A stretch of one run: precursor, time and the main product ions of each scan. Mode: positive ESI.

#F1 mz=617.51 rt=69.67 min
over 50%: 600.5601, 312.2882
10 to 50%: 255.3110, 571.0189, 599.4989, 532.2087, 573.4351, 406.0899, 489.2944, 353.3049, 549.4837, 339.3083, 361.1870, 463.3365, 587.6033, 514.5696, 365.1047, 221.1939, 305.3099, 402.3781, 408.4149, 603.1790

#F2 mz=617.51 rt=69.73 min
over 50%: 599.6603, 311.2391, 600.4286, 273.2581
10 to 50%: 301.2476, 572.4578, 605.2339, 415.3130, 416.3799, 606.0277, 557.7368, 203.1999, 369.4500, 573.1420, 602.0972, 339.3676, 417.1792, 333.3621, 375.3177, 360.1210, 521.5815, 532.1028

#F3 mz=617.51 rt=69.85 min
over 50%: 549.8959, 599.7783
10 to 50%: 312.2983, 335.2351, 481.1989, 416.2865, 209.1407, 557.4728, 573.1904, 571.7498, 572.4645, 361.3615, 574.3170, 305.3539, 333.2103, 525.2059, 358.0435
up to 10%: 529.3792, 532.7271, 507.2958, 417.3578, 526.5982

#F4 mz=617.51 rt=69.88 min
over 50%: 599.6044, 600.5051
10 to 50%: 441.2914, 312.3456, 503.5785, 313.2900, 594.4905, 463.4390, 353.1964, 409.2792, 606.0345, 549.9431, 459.3250, 361.3069, 333.1980, 359.0408, 571.6837, 544.4226, 388.2780, 374.2991, 415.1842, 270.2100

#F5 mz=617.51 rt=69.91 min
over 50%: 549.8533, 312.3603, 418.2951
10 to 50%: 311.3254, 571.5819, 600.5557, 599.3750, 573.6630, 459.3206, 512.9908, 229.2234, 421.2583, 481.2716, 566.5486, 284.2956, 561.6382, 214.9978, 414.1047, 502.8547, 482.0504
up to 10%: 417.3516, 392.3038

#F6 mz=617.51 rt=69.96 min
over 50%: 312.3570, 599.4534, 600.2745
10 to 50%: 459.3675, 549.3566, 590.5746, 545.8135, 359.1314, 550.0145, 574.6202, 349.2381, 274.1055, 270.0157, 543.4651, 601.1318, 561.3884, 418.3980, 361.3226, 365.1898, 266.0368
up to 10%: 413.3853, 360.1124

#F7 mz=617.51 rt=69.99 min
over 50%: 549.4046, 312.1307, 599.5132
10 to 50%: 571.0888, 405.2784, 179.1686, 460.2834, 602.0128, 416.8907, 416.1857, 560.2202, 407.4120, 571.7878, 561.4169, 572.5429, 481.2528, 277.2800, 365.2567, 353.3783, 418.2521, 363.3477, 305.1009

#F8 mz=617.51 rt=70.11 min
over 50%: 599.5745
10 to 50%: 416.7380, 594.6002, 605.1767, 312.2343, 307.0007, 512.2505, 589.4738, 567.7670, 575.4423, 549.2313, 283.2463, 600.5964, 481.5760, 359.1936, 223.1935, 541.7751, 317.2202, 549.9713, 572.7578, 339.2527, 572.0405

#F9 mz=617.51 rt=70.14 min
over 50%: 599.3983
10 to 50%: 393.4156, 549.3333, 282.2258, 501.5878, 459.3835, 600.2143, 573.5080, 281.0107, 547.5423, 378.1747, 199.0590
up to 10%: 339.3928, 532.9626, 368.0349, 581.2999, 487.3388, 468.4935, 541.2759, 335.3281, 361.2916, 496.2630

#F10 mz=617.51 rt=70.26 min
over 50%: 599.4792
10 to 50%: 549.9952, 525.7898, 532.5547, 571.4694, 598.4034, 487.3840, 357.0453, 600.2177, 309.3730, 458.0013, 359.0661, 212.0341, 269.2634, 261.1815, 609.1646, 245.1877, 161.2058, 491.4944, 413.9329, 445.0905, 418.3709

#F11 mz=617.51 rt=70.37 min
over 50%: 600.4100, 599.3926
10 to 50%: 312.2891, 265.1954, 491.3347, 283.2658, 177.1728, 536.4005, 573.4174, 589.5431, 336.2595, 384.2097, 455.2588, 572.7136, 596.0808, 269.2342, 311.3692, 266.2654, 592.0432, 284.3357, 482.0626, 243.1826

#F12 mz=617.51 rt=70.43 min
over 50%: 418.2949, 599.7259, 481.9725, 549.1562, 455.2012, 357.0221, 600.5248
10 to 50%: 417.3032, 226.9203, 279.1998, 221.2677, 596.9333, 557.6117, 348.2038, 311.2704, 596.1940, 264.2557, 363.9181, 460.3202, 365.0869, 375.1503, 550.0128

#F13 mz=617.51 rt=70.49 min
over 50%: 549.6270, 599.4380, 418.3031, 600.2150
10 to 50%: 229.1946, 582.3159, 360.0272, 572.5468, 543.2087, 378.2529, 525.6342, 535.6922, 415.4050, 530.7225, 330.2670, 489.4690, 607.6011, 237.1547, 571.4023, 312.3110, 307.1650, 533.3855

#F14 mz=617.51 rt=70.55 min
over 50%: 600.5421
10 to 50%: 477.4213, 311.2463, 417.3116, 610.1641, 227.0687, 421.0887, 312.2975, 573.2059, 599.6079, 429.3481, 575.4500, 221.0825, 418.4583, 353.2679, 572.2932, 463.3512, 435.6844, 505.5213, 459.3401, 434.4394, 584.1956

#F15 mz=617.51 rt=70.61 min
over 50%: 418.3200, 599.4280, 361.1135, 600.4310, 348.9325
10 to 50%: 543.3027, 612.3729, 245.2404, 552.8530, 149.0974, 296.1381, 274.1386, 511.4245, 463.3586, 433.4240, 440.2763, 481.8053, 573.4477, 311.3413, 549.9531, 549.3201, 538.3251

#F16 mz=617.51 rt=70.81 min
over 50%: 417.3823, 599.5052
10 to 50%: 549.3233, 418.2055, 398.4360, 600.1227, 371.3051, 487.5186, 573.3464, 589.5954, 182.8929, 297.2715, 572.3810, 587.3523, 362.9204, 367.2399, 602.5206, 607.1634, 601.1844, 163.1105, 465.2650, 460.6687

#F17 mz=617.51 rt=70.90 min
over 50%: 599.4855, 480.9920
10 to 50%: 417.2910, 549.7478, 505.3564, 489.3701, 298.1773, 602.9349, 513.5424, 416.3637, 597.3984, 263.2337, 582.1191, 441.2598, 547.6027, 532.7596, 361.2113, 556.7620, 373.3198, 268.9724, 358.0139, 471.4156

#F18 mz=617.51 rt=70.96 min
over 50%: 599.4380, 571.5730
10 to 50%: 417.2147, 561.5299, 569.5182, 588.8806, 594.9931, 418.1804, 270.2088, 377.3950, 518.4547, 581.5288, 312.3164, 536.7208, 594.2221, 459.3912, 505.5313, 346.2743, 313.1825, 503.2710, 550.1736, 361.1722

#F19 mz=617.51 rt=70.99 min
over 50%: 600.3436, 599.3591, 543.2238, 297.3434
10 to 50%: 375.1082, 550.0806, 549.4340, 342.0255, 517.1967, 479.5042, 505.4755, 470.9515, 339.2791, 284.2541, 509.2581, 362.0308, 571.3444, 445.4476, 557.5649, 312.3337, 575.3458, 311.3576

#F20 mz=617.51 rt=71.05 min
over 50%: 599.8571
10 to 50%: 554.5104, 549.0715, 601.0783, 609.2676, 571.7269, 301.3044, 354.2479, 359.2939, 535.8282, 582.9583, 375.2087, 556.4237, 384.8293, 292.2534, 559.1887, 565.5643, 311.3619, 551.6894, 596.3350, 500.7314, 597.5818

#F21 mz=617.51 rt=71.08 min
over 50%: 549.6801, 599.7052
10 to 50%: 482.3383, 600.9854, 557.6580, 572.3511, 401.3474, 407.2025, 263.2936, 589.4286, 558.5142, 463.9637, 385.2620, 607.1450, 359.1205, 393.2657, 154.1113, 374.2611, 571.2139, 311.2760, 583.3923, 242.1612

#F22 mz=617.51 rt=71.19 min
over 50%: 599.4009, 283.3544, 574.2628, 549.2529
10 to 50%: 417.2683, 297.1326, 600.6346, 536.2670, 533.4045, 555.0269, 242.9613, 606.1952, 589.3779, 321.2550, 561.1671, 430.9652, 253.9251, 292.1581, 191.0446, 228.8618, 361.0933, 365.3483

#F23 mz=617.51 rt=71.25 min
over 50%: 599.3877, 600.2979
10 to 50%: 511.1024, 309.2625, 415.4142, 360.1740, 277.1819, 549.5002, 557.6899, 575.6339, 561.0170, 475.4147, 359.2467, 299.0419, 263.2097, 474.0110, 453.4856, 571.2950, 239.1400, 416.3407, 367.1935, 343.4103

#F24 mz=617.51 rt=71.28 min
over 50%: 599.8057, 311.2974
10 to 50%: 600.4603, 573.4719, 571.3887, 284.2911, 602.1821, 283.3304, 313.3872, 516.6533, 587.2047, 525.5703, 574.5428, 227.0443, 205.1098, 513.5215, 175.2065
up to 10%: 561.6704, 572.3954, 360.1319, 464.2570, 491.4307

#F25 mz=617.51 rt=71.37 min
over 50%: 416.2310, 599.6798, 312.2211, 418.1905
10 to 50%: 549.8183, 283.2688, 217.1554, 592.0966, 531.1490, 557.3408, 489.5733, 417.2617, 183.0792, 600.7773, 267.2331, 481.6834, 221.0856, 579.2004, 313.2760, 358.1753, 516.1777, 362.9877

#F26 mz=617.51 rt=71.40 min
over 50%: 599.7345
10 to 50%: 361.2484, 284.2567, 600.7885, 549.4808, 298.2577, 283.2572, 489.2184, 417.3169, 575.5137, 418.3414, 270.3221, 312.2820, 395.2698, 512.6243, 604.2920, 408.4380, 511.2531, 249.1507, 573.7951, 589.0850, 471.3492

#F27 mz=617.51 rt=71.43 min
over 50%: 599.3792, 600.4925
10 to 50%: 269.1716, 416.2570, 549.1378, 283.1790, 561.4650, 357.9155, 447.3797, 415.3123, 312.3076, 183.1475, 481.0739, 325.2816, 575.1730, 230.1916, 298.1869, 281.9385, 417.2381, 211.1563, 320.1817, 361.2043

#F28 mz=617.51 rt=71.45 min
over 50%: 599.6580, 573.4212
10 to 50%: 283.3116, 553.6019, 600.5806, 511.0542, 416.1915, 549.5016, 561.3511, 311.1231, 594.0432, 309.2496, 610.1751, 605.2845, 498.3598, 559.1765, 589.3876, 595.5807, 278.2387
up to 10%: 571.5934, 405.3593, 475.4253

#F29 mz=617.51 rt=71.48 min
over 50%: 600.4158, 549.2682
10 to 50%: 416.2861, 417.9436, 155.1077, 599.4523, 295.2511, 395.1125, 549.8766, 481.8903, 358.1058, 417.2926, 311.1883, 594.9975, 297.2880, 312.3265, 284.1991, 589.0715, 505.1969, 407.2747, 571.0556, 557.2430

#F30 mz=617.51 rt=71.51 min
over 50%: 599.6864
10 to 50%: 392.4378, 567.1688, 601.1106, 373.1457, 597.0240, 417.2888, 492.4895, 581.4417, 429.4561, 313.1668, 574.1818, 357.9739, 550.0425, 464.1156, 488.5136, 518.6327, 533.0917, 223.0905, 457.3505, 603.4063, 284.2973

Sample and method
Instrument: LTQ Orbitrap Velos
Run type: standard
Material: diacylglycerol 34:1 standard, 1,3-regioisomer
Project: MetaboLights MTBLS462 - GNPS Lipid Data Analyzer: Novel lipid species and identification of regio-isomeric lipid species (HCD characterization and regioisomer detection)
